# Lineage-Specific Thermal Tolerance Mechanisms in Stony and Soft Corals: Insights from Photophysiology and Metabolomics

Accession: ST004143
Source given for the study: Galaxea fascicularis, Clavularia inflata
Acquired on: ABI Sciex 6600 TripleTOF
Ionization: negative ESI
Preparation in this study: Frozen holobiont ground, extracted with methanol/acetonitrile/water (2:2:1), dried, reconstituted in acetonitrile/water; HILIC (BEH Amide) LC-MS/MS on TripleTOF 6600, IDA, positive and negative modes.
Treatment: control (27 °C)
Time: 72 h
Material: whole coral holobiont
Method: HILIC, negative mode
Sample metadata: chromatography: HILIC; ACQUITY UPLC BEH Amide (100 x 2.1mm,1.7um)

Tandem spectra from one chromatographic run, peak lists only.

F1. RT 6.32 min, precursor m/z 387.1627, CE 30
59.0140 16; 96.0052 9; 109.0392 14; 127.0535 68; 145.0631 100
145.1051 11; 224.0655 14; 225.0518 14; 266.1198 30; 284.1369 8
352.1274 43; 387.1624 82

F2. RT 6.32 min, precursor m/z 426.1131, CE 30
113.0244 23; 198.1675 45; 242.1483 100; 309.9479 38; 364.1170 61

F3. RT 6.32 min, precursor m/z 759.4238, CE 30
715.3886 15; 741.4069 22; 759.4146 100

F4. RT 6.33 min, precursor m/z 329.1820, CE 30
145.0929 100; 145.1045 67; 243.1868 86

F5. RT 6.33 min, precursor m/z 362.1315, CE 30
98.0224 53; 126.0649 60; 130.0663 37; 142.0640 13; 143.0433 26
145.0627 96; 156.0831 100; 188.0608 15; 201.0968 61; 213.1064 47
258.1214 17; 270.1235 53; 275.1015 71; 288.1245 18; 302.1014 56
332.1106 39; 332.1324 19

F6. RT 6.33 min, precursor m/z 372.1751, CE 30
145.0997 100; 182.1271 35; 214.1918 29; 355.1963 41

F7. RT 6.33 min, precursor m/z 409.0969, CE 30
131.0496 7; 365.1136 100

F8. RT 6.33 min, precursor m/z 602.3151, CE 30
238.0732 12; 540.2228 18; 558.3134 100

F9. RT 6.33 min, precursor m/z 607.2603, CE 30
227.0665 16; 265.1429 100

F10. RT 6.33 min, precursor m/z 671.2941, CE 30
131.0536 24; 329.1819 47; 653.3241 100

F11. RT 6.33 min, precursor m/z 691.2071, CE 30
179.0563 5; 545.2034 17; 689.0089 14; 691.2029 100

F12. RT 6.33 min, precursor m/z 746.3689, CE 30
746.3260 26; 746.3756 100
